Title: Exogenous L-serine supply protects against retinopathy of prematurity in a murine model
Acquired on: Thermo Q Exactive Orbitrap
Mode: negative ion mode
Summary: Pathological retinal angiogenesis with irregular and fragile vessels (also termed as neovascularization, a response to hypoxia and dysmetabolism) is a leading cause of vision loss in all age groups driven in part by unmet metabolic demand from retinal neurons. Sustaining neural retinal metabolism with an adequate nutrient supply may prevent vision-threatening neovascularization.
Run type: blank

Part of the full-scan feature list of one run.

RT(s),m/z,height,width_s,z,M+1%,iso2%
584,149.046,1.6e4,10,-,-,-
584,187.000,1.4e4,8,-,-,-
584,161.046,1.1e4,11,-,-,-
584,262.917,9.6e3,10,-,-,-
584,264.915,7.2e3,7,-,-,-
584,77.038,6.8e3,6,-,-,-
584,218.104,5.7e3,55,-,-,-
585,187.061,1.3e4,12,-,-,-
585,135.030,1.1e4,29,-,-,-
585,78.385,7.5e3,8,-,-,-
585,84.701,7.1e3,56,-,-,-
585,182.046,6.2e3,19,-,-,-
585,172.050,5.4e3,28,-,-,-
586,165.056,2.8e4,8,-,-,-
586,94.996,2.0e4,18,-,-,-
586,331.071,1.1e4,7,-,-,-
586,129.054,6.0e3,115,-,-,-
588,134.865,1.9e4,15,-,-,-
588,114.900,1.4e4,170,-,-,-
588,146.965,6.2e3,30,-,-,-
588,183.030,5.1e3,23,-,-,-
589,115.938,6.6e3,161,-,-,-
589,116.070,6.0e3,10,-,-,-
591,175.042,7.1e3,111,-,-,-
591,69.917,5.3e3,64,-,-,-
593,120.019,2.4e4,8,-,-,-
593,180.065,1.4e4,14,-,-,-
593,187.061,1.1e4,14,-,-,-
593,115.039,9.1e3,19,-,-,-
593,154.911,7.9e3,80,-,-,-
593,98.035,5.8e3,27,-,-,-
595,165.039,2.7e4,41,-,-,-
595,117.019,9.8e3,18,-,-,-
595,193.072,5.7e3,21,-,-,-
595,227.104,5.6e3,34,-,-,-
595,212.074,5.2e3,10,-,-,-
596,190.093,2.8e4,12,-,-,-
596,116.898,5.6e3,51,-,-,-
597,94.962,2.6e4,26,-,-,-
597,205.866,2.4e4,155,-,-,-
597,172.915,1.5e4,18,-,-,-
597,76.956,7.4e3,65,-,-,-
599,173.044,1.2e4,10,-,-,-
599,206.836,8.3e3,59,-,-,-
599,207.864,5.9e3,26,-,-,-
599,78.384,5.6e3,11,-,-,-
600,136.862,8.3e3,19,-,-,-
602,189.077,1.4e4,19,-,-,-
602,216.920,1.2e4,5,-,-,-
604,94.996,2.3e4,8,-,-,-
604,486.135,5.7e3,23,-,-,-
604,151.061,5.6e3,25,-,-,-
606,147.028,1.6e4,22,-,-,-
606,193.013,6.7e3,7,-,-,-
607,207.829,2.4e4,127,-,-,-
607,96.984,1.7e4,210,-,-,-
607,86.032,6.8e3,94,-,-,-
608,134.042,5.4e3,54,-,-,-
610,210.913,1.8e4,198,-,-,-
610,78.384,6.8e3,24,-,-,-
610,180.990,6.1e3,68,-,-,-
610,368.036,6.1e3,7,-,-,-
610,316.927,5.6e3,77,-,-,-
611,94.996,2.5e4,21,-,-,-
611,134.046,1.7e4,15,-,-,-
611,172.998,1.3e4,19,-,-,-
611,106.060,1.0e4,16,-,-,-
613,167.982,1.6e4,203,-,-,-
613,300.903,1.0e4,195,-,-,-
613,222.926,7.7e3,68,-,-,-
613,309.152,6.7e3,112,-,-,-
615,191.055,2.4e4,11,-,-,-
618,154.911,7.6e3,35,-,-,-
618,76.956,6.8e3,31,-,-,-
618,148.062,6.6e3,26,-,-,-
618,193.072,6.1e3,8,-,-,-
618,241.083,5.1e3,21,-,-,-
619,234.920,2.9e4,146,-,-,-
619,94.963,2.5e4,15,-,-,-
619,176.928,2.3e4,130,-,-,-
619,159.008,1.4e4,200,-,-,-
619,118.992,7.6e3,36,-,-,-
621,181.013,2.6e4,8,-,-,-
621,172.916,1.7e4,19,-,-,-
621,119.024,1.0e4,11,-,-,-
621,250.905,1.0e4,158,-,-,-
621,78.384,7.1e3,15,-,-,-
621,199.061,5.6e3,18,-,-,-
621,142.040,5.2e3,24,-,-,-
622,159.066,3.1e4,11,-,-,-
622,94.996,2.5e4,10,-,-,-
622,175.061,1.7e4,14,-,-,-
622,149.045,1.6e4,15,-,-,-
622,187.061,1.4e4,13,-,-,-
622,216.088,1.3e4,11,-,-,-
622,106.020,9.8e3,19,-,-,-
622,173.082,9.5e3,15,-,-,-
622,175.023,8.9e3,100,-,-,-
622,174.066,8.3e3,15,-,-,-
622,200.056,6.8e3,35,-,-,-
622,84.019,6.6e3,43,-,-,-
622,137.045,6.6e3,23,-,-,-
622,98.035,6.5e3,13,-,-,-
622,164.045,6.2e3,31,-,-,-
622,173.046,6.2e3,11,-,-,-
622,169.051,5.1e3,15,-,-,-
624,189.077,1.4e4,13,-,-,-
624,136.862,7.5e3,31,-,-,-
624,337.897,6.1e3,66,-,-,-
624,84.701,5.6e3,46,-,-,-
624,69.917,5.1e3,22,-,-,-
625,100.984,2.2e4,218,-,-,-
625,216.921,1.6e4,19,-,-,-
625,192.902,7.5e3,157,-,-,-
625,353.215,6.8e3,29,-,-,-
625,88.489,5.4e3,33,-,-,-
625,144.974,5.2e3,112,-,-,-
626,332.883,9.3e3,182,-,-,-
626,312.898,8.6e3,193,-,-,-
626,297.767,6.9e3,55,-,-,-
626,270.880,5.4e3,163,-,-,-
628,244.905,1.1e4,164,-,-,-
628,159.028,6.7e3,17,-,-,-
629,196.935,9.8e3,83,-,-,-
629,226.949,7.9e3,196,-,-,-
629,337.077,6.4e3,10,-,-,-
629,314.872,6.2e3,159,-,-,-
629,294.903,5.2e3,72,-,-,-
629,356.861,5.1e3,36,-,-,-
632,195.938,1.2e4,196,-,-,-
632,149.045,8.1e3,7,-,-,-
632,232.895,6.2e3,54,-,-,-
633,94.996,2.6e4,22,-,-,-
633,194.996,2.4e4,8,-,-,-
633,292.766,7.7e3,75,-,-,-
633,296.762,7.6e3,68,-,-,-
633,316.877,5.8e3,58,-,-,-
635,293.890,1.9e4,196,-,-,-
635,185.867,1.7e4,177,-,-,-
635,198.990,1.6e4,199,-,-,-
635,187.865,1.4e4,174,-,-,-
635,321.100,5.3e3,139,-,-,-
636,188.938,2.6e4,196,-,-,-
636,244.960,1.6e4,202,-,-,-
636,294.764,1.2e4,105,-,-,-
636,84.701,6.3e3,11,-,-,-
638,218.975,1.4e4,198,-,-,-
638,304.927,1.3e4,191,-,-,-
638,119.039,8.9e3,31,-,-,-
638,358.879,7.7e3,61,-,-,-
638,78.384,6.0e3,17,-,-,-
638,183.030,5.2e3,69,-,-,-
639,203.868,2.6e4,173,-,-,-
639,172.928,7.9e3,160,-,-,-
639,283.800,7.2e3,108,-,-,-
639,334.879,5.8e3,57,-,-,-
639,103.998,5.1e3,43,-,-,-
640,197.993,2.2e4,198,1,17,-
640,177.039,1.3e4,83,-,-,-
640,149.045,8.9e3,8,-,-,-
640,101.023,8.8e3,29,-,-,-
640,116.898,5.5e3,26,-,-,-
640,500.151,5.3e3,29,-,-,-
640,150.946,5.2e3,87,-,-,-
642,182.996,1.0e4,7,-,-,-
642,190.929,1.0e4,124,-,-,-
642,157.988,7.1e3,70,-,-,-
642,129.091,5.5e3,31,-,-,-
643,285.798,1.0e4,90,-,-,-
645,295.769,9.0e3,138,-,-,-
645,234.928,6.1e3,189,-,-,-
646,94.996,2.4e4,11,-,-,-
646,129.018,1.6e4,12,-,-,-
646,111.970,1.6e4,8,-,-,-
646,185.110,6.2e3,156,-,-,-
646,221.894,5.5e3,70,-,-,-
646,257.960,5.4e3,152,-,-,-
647,148.972,1.2e4,169,-,-,-
649,145.013,1.9e4,15,-,-,-
649,298.023,8.8e3,15,-,-,-
649,76.957,7.5e3,23,-,-,-
649,214.968,7.2e3,7,-,-,-
650,228.931,2.1e4,192,-,-,-
650,311.901,1.4e4,198,-,-,-
650,334.937,1.3e4,112,-,-,-
650,337.905,8.2e3,88,-,-,-
650,154.911,8.2e3,23,-,-,-
650,88.488,5.8e3,15,-,-,-
650,224.877,5.4e3,65,-,-,-
651,94.963,2.5e4,23,-,-,-
651,172.916,1.9e4,22,-,-,-
651,87.008,8.7e3,22,-,-,-
651,118.992,7.9e3,22,-,-,-
651,179.055,5.2e3,14,-,-,-
653,204.912,2.0e4,198,-,-,-
653,323.027,1.3e4,10,-,-,-
653,172.999,1.1e4,8,-,-,-
653,172.024,7.4e3,16,-,-,-
653,274.880,6.4e3,132,-,-,-
653,154.982,6.0e3,8,-,-,-
